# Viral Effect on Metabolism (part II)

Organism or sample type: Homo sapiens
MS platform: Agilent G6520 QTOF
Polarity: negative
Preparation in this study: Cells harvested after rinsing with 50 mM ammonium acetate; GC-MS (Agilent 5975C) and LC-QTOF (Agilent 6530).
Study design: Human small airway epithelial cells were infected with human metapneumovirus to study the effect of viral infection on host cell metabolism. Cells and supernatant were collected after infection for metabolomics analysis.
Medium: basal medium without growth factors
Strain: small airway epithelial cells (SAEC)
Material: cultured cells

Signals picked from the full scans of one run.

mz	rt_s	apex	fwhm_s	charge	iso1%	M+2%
583.342	1295	1.6e3	21	-	-	-
225.078	1295	1.2e3	13	-	-	-
297.202	1296	1.6e3	41	-	-	-
404.233	1296	1.2e3	237	-	-	-
624.405	1298	1.6e3	8	-	-	-
262.075	1298	1.3e3	88	-	-	-
432.265	1299	2.4e3	11	-	-	-
461.288	1299	2.4e3	145	-	-	-
592.335	1299	1.3e3	10	-	-	-
210.968	1299	1.2e3	8	-	-	-
196.903	1300	1.3e3	16	-	-	-
114.927	1300	1.2e3	142	-	-	-
423.277	1301	1.9e3	9	-	-	-
505.988	1301	1.3e3	16	-	-	-
254.022	1303	1.7e3	28	-	-	-
625.397	1303	1.2e3	25	-	-	-
391.250	1304	2.0e3	15	-	-	-
475.301	1304	1.7e3	45	-	-	-
375.181	1304	1.4e3	26	-	-	-
460.307	1304	1.3e3	27	-	-	-
327.013	1304	1.2e3	15	-	-	-
364.238	1305	2.1e3	65	-	-	-
418.249	1305	1.5e3	32	-	-	-
423.275	1306	2.2e3	34	-	-	-
265.147	1306	1.8e3	17	-	-	-
418.253	1306	1.3e3	14	-	-	-
445.287	1306	1.3e3	14	-	-	-
311.900	1306	1.2e3	16	-	-	-
359.200	1306	1.1e3	45	-	-	-
473.280	1307	2.1e3	56	-	-	-
409.279	1307	1.4e3	81	-	-	-
487.283	1309	1.2e3	16	-	-	-
112.985	1310	1.3e3	21	-	-	-
232.178	1311	1.7e3	100	-	-	-
397.863	1311	1.3e3	30	-	-	-
180.996	1311	1.2e3	25	-	-	-
419.271	1312	1.8e3	22	-	-	-
489.286	1312	1.7e3	36	-	-	-
270.935	1312	1.4e3	33	-	-	-
565.323	1312	1.3e3	46	-	-	-
